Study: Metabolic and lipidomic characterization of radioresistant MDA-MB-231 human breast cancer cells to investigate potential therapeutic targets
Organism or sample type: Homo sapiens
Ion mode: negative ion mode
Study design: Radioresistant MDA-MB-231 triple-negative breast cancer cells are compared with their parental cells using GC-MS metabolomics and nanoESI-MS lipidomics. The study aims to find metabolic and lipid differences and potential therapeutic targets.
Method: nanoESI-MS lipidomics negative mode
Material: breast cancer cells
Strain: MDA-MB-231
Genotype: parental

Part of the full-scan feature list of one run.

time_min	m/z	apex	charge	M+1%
0.55	563.8	9.7e3	-	-
0.55	565.3	9.5e3	-	-
0.55	595.0	5.6e3	-	-
0.55	758.5	4.5e3	-	-
0.55	788.6	9.2e3	-	-
0.55	587.2	7.8e3	-	-
0.55	559.3	5.6e3	-	-
0.55	748.6	5.4e3	-	-
0.55	615.8	5.2e3	-	-
0.55	550.1	4.6e3	-	-
0.55	613.1	4.4e3	-	-
0.56	564.8	1.0e4	-	-
0.56	593.7	6.6e3	-	-
0.56	835.6	6.5e3	1	50
0.56	592.1	5.4e3	-	-
0.56	586.4	6.2e3	-	-
0.56	612.2	5.7e3	-	-
0.56	559.5	4.5e3	-	-
0.56	568.2	6.4e3	-	-
0.56	582.5	6.3e3	-	-
0.56	818.5	5.4e3	1	76
0.56	590.3	5.1e3	-	-
0.56	761.7	4.4e3	-	-
0.56	616.0	5.9e3	-	-
0.56	582.7	5.4e3	-	-
0.57	537.1	1.4e4	1	39
0.57	565.1	1.1e4	-	-
0.57	587.0	8.8e3	-	-
0.57	558.9	6.6e3	-	-
0.57	608.3	6.6e3	-	-
0.57	561.1	9.8e3	-	-
0.57	586.6	8.5e3	-	-
0.57	760.5	7.7e3	1	77
0.57	595.1	5.9e3	-	-
0.57	1040.3	4.3e3	-	-
0.58	861.6	4.4e3	-	-
0.58	759.8	8.3e3	-	-
0.58	608.7	6.5e3	-	-
0.58	562.4	1.3e4	-	-
0.58	864.7	4.5e3	1	44
